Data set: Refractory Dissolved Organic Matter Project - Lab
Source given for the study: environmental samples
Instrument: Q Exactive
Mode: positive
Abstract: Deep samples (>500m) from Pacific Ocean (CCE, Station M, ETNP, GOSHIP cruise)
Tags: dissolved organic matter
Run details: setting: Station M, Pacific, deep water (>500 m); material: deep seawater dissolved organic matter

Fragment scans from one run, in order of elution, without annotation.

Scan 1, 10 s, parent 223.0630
m/z, RelativeIntensity
52.947, 7
61.955, 8
73.076, 8
118.834, 7
123.044, 8
149.096, 12
151.010, 8
153.055, 7
163.040, 9
163.074, 17
165.057, 8
177.091, 13
190.896, 7
195.064, 14
195.116, 9
205.085, 10
205.121, 8
223.061, 100

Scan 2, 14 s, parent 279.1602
m/z, RelativeIntensity
55.937, 14
56.084, 16
83.085, 17
149.023, 100
159.827, 17
167.033, 33
173.097, 18
183.931, 17
205.085, 22
219.101, 27
233.117, 21
261.112, 29
269.258, 18
279.160, 58

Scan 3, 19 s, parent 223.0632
m/z, RelativeIntensity
65.093, 7
69.025, 6
78.057, 6
86.979, 7
121.064, 8
156.094, 7
163.039, 11
163.075, 16
165.054, 7
177.054, 11
177.091, 16
181.049, 7
195.064, 8
205.085, 7
205.122, 12
223.060, 100

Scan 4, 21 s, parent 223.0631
m/z, RelativeIntensity
55.979, 7
125.879, 8
149.059, 7
163.038, 11
163.075, 15
167.070, 12
177.054, 12
177.091, 11
205.050, 14
205.085, 11
205.123, 8
207.033, 12
223.061, 100

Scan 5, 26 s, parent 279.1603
m/z, RelativeIntensity
65.093, 12
107.126, 13
135.078, 12
149.023, 100
167.032, 40
205.085, 21
219.064, 22
233.115, 16
247.147, 13
261.111, 28
262.721, 12

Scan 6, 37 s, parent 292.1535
m/z, RelativeIntensity
291.135, 1
291.172, 2
292.029, 2
292.092, 1
292.118, 13
292.154, 100
292.189, 50
292.224, 1

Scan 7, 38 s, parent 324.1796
m/z, RelativeIntensity
323.160, 3
323.200, 2
324.147, 14
324.179, 100
324.215, 51
324.250, 1

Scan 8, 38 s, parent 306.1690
m/z, RelativeIntensity
274.103, 1
306.170, 100

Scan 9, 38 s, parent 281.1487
m/z, RelativeIntensity
206.117, 1
207.112, 1
220.132, 1
221.094, 1
221.128, 1
235.107, 1
235.144, 1
236.127, 1
245.127, 1
248.090, 1
248.127, 1
249.087, 2
249.122, 5
262.142, 1
263.102, 2
263.138, 6
264.120, 1
281.151, 100

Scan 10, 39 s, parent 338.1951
m/z, RelativeIntensity
337.178, 1
338.019, 1
338.163, 16
338.197, 100
338.233, 22

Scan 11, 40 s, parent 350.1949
m/z, RelativeIntensity
208.132, 1
276.123, 1
290.137, 1
318.135, 2
318.172, 1
332.117, 1
332.151, 2
332.186, 1
350.196, 100

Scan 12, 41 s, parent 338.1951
m/z, RelativeIntensity
246.112, 1
260.127, 1
264.122, 1
274.109, 1
278.101, 1
278.138, 2
288.122, 1
292.114, 1
292.155, 1
306.101, 1
306.136, 3
320.115, 2
320.151, 3
320.187, 2
338.197, 100

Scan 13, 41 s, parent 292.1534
m/z, RelativeIntensity
218.116, 1
232.095, 1
232.132, 1
260.090, 1
260.127, 2
274.105, 1
274.144, 1
292.155, 100

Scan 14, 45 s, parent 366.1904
m/z, RelativeIntensity
183.927, 1
188.127, 2
233.914, 1
246.073, 1
288.123, 1
291.092, 1
292.121, 1
292.153, 2
306.100, 1
306.134, 2
320.115, 3
321.143, 1
334.097, 2
334.131, 2
348.111, 4
348.142, 4
349.140, 2
366.191, 100

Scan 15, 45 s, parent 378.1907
m/z, RelativeIntensity
56.052, 1
182.134, 1
185.033, 1
241.124, 2
252.880, 1
304.125, 1
307.167, 1
314.147, 1
318.105, 3
332.120, 2
334.136, 2
346.136, 4
360.111, 3
360.151, 4
378.193, 100

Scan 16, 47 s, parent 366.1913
m/z, RelativeIntensity
67.978, 3
72.066, 3
108.920, 3
188.126, 5
267.098, 3
298.887, 3
311.266, 4
328.084, 3
334.136, 4
348.147, 8
366.193, 100

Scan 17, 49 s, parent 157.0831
m/z, RelativeIntensity
67.894, 2
97.028, 4
104.013, 2
111.080, 3
129.069, 2
133.949, 2
139.038, 3
139.074, 2
142.076, 5
144.965, 3
157.083, 100

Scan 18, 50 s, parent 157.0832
m/z, RelativeIntensity
57.964, 3
85.058, 12
111.062, 3
124.043, 5
125.023, 5
129.069, 8
139.075, 5
139.094, 5
142.077, 11
157.085, 100

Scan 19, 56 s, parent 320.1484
m/z, RelativeIntensity
89.979, 1
137.080, 1
139.876, 1
168.064, 1
232.095, 1
256.096, 1
260.091, 3
260.128, 2
274.108, 2
275.138, 2
276.122, 2
288.086, 3
288.124, 3
302.106, 3
302.141, 3
303.098, 2
303.133, 3
320.150, 100

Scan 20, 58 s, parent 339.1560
m/z, RelativeIntensity
249.122, 2
261.087, 2
275.098, 3
279.096, 4
279.132, 3
289.118, 3
293.111, 7
293.146, 2
295.128, 2
303.094, 2
303.132, 3
307.092, 4
307.128, 8
321.107, 13
321.143, 12
322.092, 3
322.128, 2
339.155, 100

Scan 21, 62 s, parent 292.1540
m/z, RelativeIntensity
116.070, 1
130.086, 2
190.086, 1
214.086, 1
232.097, 2
232.133, 1
246.077, 1
246.113, 2
247.108, 1
248.126, 1
257.102, 1
260.127, 2
274.070, 1
274.107, 1
274.127, 2
275.104, 1
275.139, 1
292.155, 100

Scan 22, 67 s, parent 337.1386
m/z, RelativeIntensity
189.091, 2
260.093, 2
263.102, 2
273.088, 2
276.122, 2
277.119, 5
291.097, 6
291.131, 6
293.151, 2
301.080, 2
301.120, 2
305.115, 8
305.149, 2
319.094, 7
319.130, 12
319.166, 3
320.115, 3
337.142, 100

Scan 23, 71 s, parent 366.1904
m/z, RelativeIntensity
261.124, 14
289.120, 16
293.113, 23
303.097, 25
303.136, 18
307.094, 37
307.128, 20
317.115, 27
321.109, 54
321.145, 33
322.134, 17
323.126, 22
331.094, 20
331.129, 16
335.088, 21
335.125, 45
349.103, 100
349.142, 81

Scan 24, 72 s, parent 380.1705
m/z, RelativeIntensity
212.056, 11
277.115, 14
291.133, 15
303.097, 32
307.092, 18
317.111, 27
321.107, 41
331.092, 21
331.128, 15
335.123, 64
336.107, 11
345.106, 20
346.130, 11
349.101, 45
349.134, 35
363.078, 18
363.118, 100
363.157, 61

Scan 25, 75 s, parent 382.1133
m/z, RelativeIntensity
277.080, 22
277.117, 23
305.111, 34
319.089, 31
319.127, 36
323.085, 26
323.124, 46
323.161, 28
333.106, 30
337.137, 46
338.124, 23
347.119, 41
351.117, 80
351.154, 29
365.093, 54
365.133, 100
365.170, 29
366.119, 26

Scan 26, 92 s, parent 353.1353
m/z, RelativeIntensity
275.101, 6
289.117, 4
290.100, 4
291.132, 4
293.111, 9
303.096, 4
303.134, 4
307.090, 6
307.127, 13
308.111, 4
317.111, 4
321.107, 15
321.144, 7
335.087, 7
335.122, 24
335.159, 8
336.106, 4
353.133, 100

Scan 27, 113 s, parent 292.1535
m/z, RelativeIntensity
204.102, 1
218.081, 1
232.096, 2
246.076, 1
246.109, 2
247.106, 1
248.127, 1
260.091, 1
260.130, 2
264.087, 1
274.074, 1
274.103, 3
274.142, 1
274.164, 3
292.155, 100

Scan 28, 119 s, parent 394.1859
m/z, RelativeIntensity
303.096, 18
317.114, 40
321.109, 27
331.093, 21
331.129, 31
333.146, 20
335.088, 18
335.125, 62
345.110, 32
349.103, 32
349.141, 60
359.121, 29
363.082, 20
363.120, 96
363.157, 38
377.097, 26
377.136, 100
377.173, 45

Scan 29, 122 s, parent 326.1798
m/z, RelativeIntensity
99.043, 46
175.060, 31
234.111, 29
248.091, 30
252.123, 24
262.106, 37
263.111, 84
266.099, 37
266.137, 38
280.115, 56
280.156, 30
290.100, 34
290.137, 24
294.093, 48
294.132, 40
308.112, 100
308.149, 91
308.185, 27

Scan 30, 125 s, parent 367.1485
m/z, RelativeIntensity
277.119, 3
289.119, 5
293.113, 3
305.150, 3
307.093, 6
307.130, 7
317.114, 4
321.108, 7
321.145, 6
331.130, 3
335.088, 6
335.125, 15
335.162, 3
349.102, 12
349.141, 18
349.178, 6
350.119, 3
367.152, 100

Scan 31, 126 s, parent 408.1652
m/z, RelativeIntensity
317.114, 18
331.129, 30
335.122, 28
345.108, 22
345.142, 30
347.161, 18
349.101, 43
349.138, 37
359.087, 18
359.125, 25
363.118, 48
363.155, 23
373.141, 30
377.098, 39
377.137, 71
381.134, 17
391.105, 55
391.151, 100

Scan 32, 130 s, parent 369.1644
m/z, RelativeIntensity
291.098, 3
291.134, 3
295.132, 3
305.114, 4
309.110, 8
309.147, 4
319.095, 4
319.130, 4
323.126, 7
323.162, 4
333.107, 4
333.148, 3
337.104, 10
337.141, 9
351.121, 12
351.151, 12
352.140, 3
369.169, 100

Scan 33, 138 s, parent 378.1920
m/z, RelativeIntensity
301.117, 10
305.111, 12
315.130, 9
319.091, 14
319.127, 23
329.113, 12
333.106, 16
333.142, 21
335.158, 7
343.125, 8
347.085, 17
347.123, 41
347.159, 11
361.100, 20
361.138, 54
361.175, 14
362.122, 8
378.191, 100

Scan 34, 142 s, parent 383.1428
m/z, RelativeIntensity
291.100, 7
305.113, 16
309.109, 9
309.146, 7
319.129, 11
323.124, 21
323.161, 7
333.109, 17
333.146, 7
337.140, 17
347.129, 7
347.155, 7
351.119, 34
351.157, 15
365.135, 36
365.173, 23
366.118, 7
383.145, 100

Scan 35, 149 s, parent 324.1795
m/z, RelativeIntensity
207.113, 14
247.109, 13
251.102, 17
265.118, 47
275.102, 14
279.099, 11
279.134, 41
280.117, 20
281.149, 11
289.117, 10
293.114, 87
293.150, 21
307.092, 14
307.129, 85
307.166, 29
308.113, 21
308.149, 12
324.181, 100

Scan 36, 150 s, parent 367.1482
m/z, RelativeIntensity
275.104, 3
289.120, 5
293.115, 5
303.133, 3
307.095, 4
307.131, 7
317.115, 6
321.110, 6
321.147, 7
331.131, 4
335.089, 6
335.126, 18
335.162, 3
349.104, 6
349.142, 19
349.180, 6
350.126, 3
367.153, 100

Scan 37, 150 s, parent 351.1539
m/z, RelativeIntensity
263.103, 2
273.089, 1
273.124, 2
277.119, 3
291.099, 4
291.132, 5
301.119, 2
305.114, 5
305.150, 3
315.129, 2
319.094, 6
319.130, 9
323.124, 1
333.109, 7
333.146, 10
333.183, 2
334.131, 2
351.158, 100

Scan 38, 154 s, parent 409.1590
m/z, RelativeIntensity
317.111, 6
317.149, 6
331.089, 7
331.128, 11
335.124, 8
345.144, 9
349.102, 7
349.139, 14
359.124, 12
363.119, 9
363.154, 11
373.139, 6
377.097, 9
377.135, 24
391.110, 9
391.150, 31
391.190, 20
409.155, 100

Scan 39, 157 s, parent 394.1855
m/z, RelativeIntensity
303.099, 21
303.134, 17
317.115, 47
321.111, 31
321.147, 16
331.130, 29
335.126, 63
335.163, 23
345.110, 41
345.148, 19
349.103, 16
349.141, 54
359.125, 22
363.121, 96
363.158, 47
377.136, 100
377.174, 49
394.181, 91

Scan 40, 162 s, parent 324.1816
m/z, RelativeIntensity
247.108, 9
247.143, 7
251.102, 9
251.137, 7
264.123, 6
265.119, 24
275.102, 10
278.138, 14
279.135, 16
280.115, 8
293.115, 42
293.151, 17
297.147, 7
307.131, 38
307.168, 15
308.114, 11
308.150, 6
324.182, 100

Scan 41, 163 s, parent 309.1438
m/z, RelativeIntensity
191.118, 1
192.101, 4
235.108, 2
248.127, 1
249.088, 3
249.123, 4
259.107, 2
263.105, 2
263.138, 3
264.123, 1
265.154, 2
277.082, 2
277.117, 16
277.154, 2
291.098, 3
291.134, 10
292.115, 2
309.145, 100

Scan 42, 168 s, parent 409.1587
m/z, RelativeIntensity
317.114, 6
331.092, 5
331.130, 13
335.125, 9
345.146, 7
349.103, 8
349.141, 16
359.126, 12
363.120, 7
363.158, 10
373.143, 4
377.097, 7
377.137, 30
377.173, 7
391.111, 6
391.153, 25
391.191, 9
409.155, 100

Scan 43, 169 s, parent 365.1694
m/z, RelativeIntensity
287.102, 2
287.138, 1
288.122, 1
291.099, 2
291.129, 1
305.113, 5
305.149, 3
315.097, 2
315.134, 3
319.129, 4
319.165, 2
333.108, 8
333.145, 8
347.130, 7
347.156, 7
348.145, 1
351.119, 1
365.172, 100

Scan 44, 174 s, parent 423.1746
m/z, RelativeIntensity
335.124, 3
345.113, 6
345.136, 6
349.105, 3
349.138, 3
359.124, 4
363.119, 8
363.156, 5
373.102, 4
373.141, 7
377.132, 7
377.177, 4
390.159, 3
391.108, 9
391.152, 13
405.127, 7
405.167, 15
423.173, 100

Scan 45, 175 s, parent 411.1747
m/z, RelativeIntensity
305.113, 4
319.129, 5
333.107, 7
333.146, 5
337.103, 4
337.141, 7
347.125, 6
351.119, 10
351.156, 7
361.102, 6
361.140, 6
365.136, 8
375.157, 5
379.112, 15
379.150, 14
393.125, 9
393.168, 17
411.175, 100

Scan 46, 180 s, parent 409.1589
m/z, RelativeIntensity
317.114, 20
317.150, 22
330.135, 20
331.131, 29
335.128, 31
345.146, 29
349.141, 71
349.180, 23
359.125, 34
363.154, 48
365.176, 18
373.142, 26
376.137, 35
377.133, 96
377.173, 48
391.151, 100
391.191, 69
392.173, 18

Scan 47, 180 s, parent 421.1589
m/z, RelativeIntensity
329.113, 3
333.145, 3
343.128, 7
347.124, 5
361.102, 3
361.140, 10
371.123, 5
375.155, 6
377.172, 3
385.140, 3
388.146, 2
389.094, 3
389.135, 17
389.177, 5
403.113, 3
403.149, 14
403.194, 6
421.161, 100

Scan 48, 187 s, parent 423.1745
m/z, RelativeIntensity
152.107, 2
221.107, 2
276.878, 2
331.132, 3
341.158, 2
345.147, 3
349.141, 2
363.118, 2
363.158, 4
373.140, 3
377.174, 2
390.161, 4
391.150, 7
391.191, 3
404.210, 3
405.165, 7
405.206, 2
423.169, 100

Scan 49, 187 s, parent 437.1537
m/z, RelativeIntensity
168.065, 31
332.151, 34
344.151, 26
359.159, 37
363.155, 34
370.858, 26
373.139, 33
376.142, 60
377.135, 55
377.174, 26
387.158, 38
391.186, 53
404.136, 51
404.175, 73
405.128, 40
405.170, 100
418.192, 44
419.181, 77

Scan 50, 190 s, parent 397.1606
m/z, RelativeIntensity
305.116, 8
319.130, 8
323.126, 9
333.111, 7
333.147, 6
336.147, 5
337.105, 5
337.144, 18
347.126, 12
347.163, 6
351.155, 11
364.137, 8
365.137, 33
365.174, 12
379.153, 21
379.191, 14
380.172, 5
397.156, 100

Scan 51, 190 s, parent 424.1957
m/z, RelativeIntensity
333.147, 2
347.163, 3
350.128, 2
351.119, 3
351.159, 3
364.141, 3
364.179, 2
365.135, 3
378.158, 2
379.148, 2
379.191, 2
392.128, 4
392.173, 3
393.131, 3
393.170, 6
406.190, 4
407.184, 6
424.194, 100

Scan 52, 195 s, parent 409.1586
m/z, RelativeIntensity
105.888, 3
149.993, 2
163.089, 2
171.122, 3
190.160, 3
260.229, 3
291.134, 3
331.128, 5
335.127, 3
345.107, 2
349.141, 5
349.176, 3
359.124, 4
377.131, 13
377.170, 5
391.145, 10
391.188, 8
409.159, 100

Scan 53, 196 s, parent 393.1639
m/z, RelativeIntensity
63.030, 1
152.027, 1
315.134, 2
317.151, 1
319.130, 2
329.116, 1
333.111, 1
333.146, 2
343.129, 1
347.161, 2
349.177, 2
361.101, 1
361.140, 7
361.181, 2
375.117, 2
375.156, 4
375.196, 2
393.166, 100

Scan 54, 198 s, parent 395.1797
m/z, RelativeIntensity
192.120, 1
267.216, 1
273.293, 1
290.305, 1
317.116, 2
331.129, 2
334.163, 1
335.125, 1
335.160, 2
345.147, 2
349.140, 1
349.176, 1
363.119, 4
363.157, 5
363.198, 1
377.135, 2
377.173, 3
395.183, 100

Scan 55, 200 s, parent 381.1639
m/z, RelativeIntensity
156.066, 2
318.135, 3
318.171, 2
320.115, 3
320.150, 4
320.186, 3
334.134, 3
348.110, 5
348.148, 8
348.185, 4
349.107, 2
349.143, 6
352.175, 4
362.123, 2
362.164, 6
362.201, 4
363.160, 6
381.168, 100

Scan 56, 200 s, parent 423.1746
m/z, RelativeIntensity
50.011, 2
86.917, 2
200.829, 3
264.048, 2
338.980, 2
362.159, 3
363.158, 3
391.152, 8
405.012, 3
405.167, 5
410.873, 3
423.176, 100

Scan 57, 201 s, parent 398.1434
m/z, RelativeIntensity
292.118, 24
302.100, 27
306.133, 37
320.112, 44
320.148, 32
324.144, 41
334.129, 33
338.121, 41
338.159, 32
348.109, 40
348.143, 40
352.145, 34
352.171, 35
366.114, 64
366.155, 59
380.129, 49
380.170, 100
380.206, 24

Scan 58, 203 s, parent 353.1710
m/z, RelativeIntensity
275.140, 1
276.120, 2
279.099, 2
279.133, 2
293.116, 4
293.147, 4
303.104, 2
303.132, 2
307.131, 2
307.167, 2
308.148, 3
320.150, 3
321.110, 6
321.146, 10
335.126, 3
335.163, 6
336.147, 1
353.174, 100

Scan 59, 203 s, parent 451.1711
m/z, RelativeIntensity
50.019, 7
50.023, 19
50.027, 10
88.007, 4
104.859, 5
316.041, 5
324.756, 5
326.733, 5
342.134, 5
353.863, 4
391.189, 5
400.141, 7
418.153, 16
419.180, 11
432.167, 14
433.163, 12
451.166, 100

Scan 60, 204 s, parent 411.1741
m/z, RelativeIntensity
286.055, 2
333.144, 4
336.146, 2
337.140, 3
350.161, 3
351.155, 5
361.077, 1
361.137, 2
364.176, 2
365.172, 3
378.156, 3
379.150, 8
379.188, 2
392.170, 3
392.210, 1
393.168, 5
393.205, 3
411.170, 100

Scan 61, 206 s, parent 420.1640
m/z, RelativeIntensity
128.012, 16
213.960, 16
236.213, 20
269.781, 19
301.119, 19
312.696, 20
343.126, 37
347.125, 32
361.139, 37
361.176, 19
375.156, 44
377.170, 31
389.092, 24
389.129, 100
389.177, 79
393.164, 19
403.149, 52
403.187, 54

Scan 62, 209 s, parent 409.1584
m/z, RelativeIntensity
82.923, 19
105.962, 32
106.090, 20
116.150, 19
149.056, 17
162.896, 22
180.829, 21
197.835, 20
236.187, 23
254.963, 20
298.960, 21
349.140, 59
363.156, 22
368.840, 20
377.134, 100
377.173, 34
391.148, 73
391.189, 28

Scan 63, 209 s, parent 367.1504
m/z, RelativeIntensity
274.107, 4
289.118, 7
292.156, 6
293.114, 6
293.152, 5
306.173, 4
307.130, 13
307.168, 6
317.116, 4
321.148, 6
334.131, 10
334.168, 6
335.126, 24
335.163, 19
348.147, 5
349.142, 15
349.179, 14
367.151, 100

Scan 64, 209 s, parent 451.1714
m/z, RelativeIntensity
50.015, 10
50.019, 17
50.023, 28
50.028, 21
62.061, 8
64.905, 8
77.879, 8
77.907, 7
84.094, 9
86.968, 8
95.049, 9
170.209, 9
191.969, 9
237.929, 8
240.125, 8
268.952, 8
451.166, 100

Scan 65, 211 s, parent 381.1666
m/z, RelativeIntensity
244.745, 3
257.089, 3
296.747, 3
320.112, 5
320.149, 3
321.144, 5
330.135, 4
334.165, 3
348.107, 3
348.143, 9
348.182, 4
349.140, 9
349.179, 5
362.123, 3
362.161, 5
363.158, 7
363.193, 3
381.165, 100

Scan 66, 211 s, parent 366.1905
m/z, RelativeIntensity
160.177, 1
292.154, 1
293.114, 1
293.152, 1
306.133, 1
307.129, 2
307.167, 1
321.145, 1
323.161, 1
334.126, 2
334.165, 1
335.124, 4
335.161, 3
348.144, 1
348.180, 1
349.142, 1
349.177, 4
366.194, 100

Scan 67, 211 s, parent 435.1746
m/z, RelativeIntensity
329.111, 2
343.128, 2
357.148, 2
359.160, 2
361.140, 2
375.119, 2
375.158, 5
385.141, 3
389.133, 3
389.172, 2
391.188, 2
403.104, 4
403.151, 10
403.189, 3
417.124, 3
417.168, 7
417.205, 2
435.169, 100

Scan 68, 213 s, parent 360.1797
m/z, RelativeIntensity
300.129, 1
328.113, 1
342.172, 1
360.181, 100

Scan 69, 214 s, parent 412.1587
m/z, RelativeIntensity
84.011, 14
171.171, 15
320.150, 24
334.130, 43
334.166, 27
338.160, 36
348.146, 28
352.140, 32
352.178, 32
362.122, 20
362.160, 35
365.173, 14
366.192, 32
379.153, 42
380.126, 48
380.172, 59
394.186, 100
394.224, 25

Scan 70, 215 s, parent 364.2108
m/z, RelativeIntensity
180.101, 3
194.117, 1
286.108, 1
286.145, 1
300.125, 1
304.120, 1
304.154, 1
314.106, 1
318.137, 1
318.170, 1
332.115, 3
332.152, 4
336.147, 1
346.130, 2
346.169, 3
346.203, 1
350.120, 1
364.213, 100

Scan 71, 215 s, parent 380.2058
m/z, RelativeIntensity
275.105, 1
289.119, 1
303.134, 1
307.133, 1
321.108, 1
321.145, 1
330.134, 1
331.129, 1
335.163, 1
348.145, 2
349.104, 1
349.141, 3
349.177, 1
362.163, 1
362.197, 1
363.156, 3
363.194, 1
380.207, 100

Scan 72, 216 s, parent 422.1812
m/z, RelativeIntensity
81.928, 34
113.053, 38
126.996, 34
132.931, 36
243.168, 30
250.147, 31
325.238, 34
363.116, 54
363.158, 37
391.152, 100

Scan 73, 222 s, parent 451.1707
m/z, RelativeIntensity
56.930, 5
66.964, 5
68.022, 5
75.110, 5
90.005, 5
117.918, 5
122.146, 6
132.915, 5
152.027, 5
233.083, 6
336.718, 7
338.191, 6
419.146, 13
419.186, 14
433.160, 9
433.204, 6
451.164, 100

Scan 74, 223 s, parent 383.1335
m/z, RelativeIntensity
291.133, 12
292.117, 22
292.154, 14
306.132, 25
310.165, 14
323.123, 18
323.160, 16
324.143, 27
334.128, 15
338.159, 16
348.143, 12
351.122, 15
351.156, 22
352.138, 23
365.172, 29
366.156, 23
366.194, 25
383.128, 100
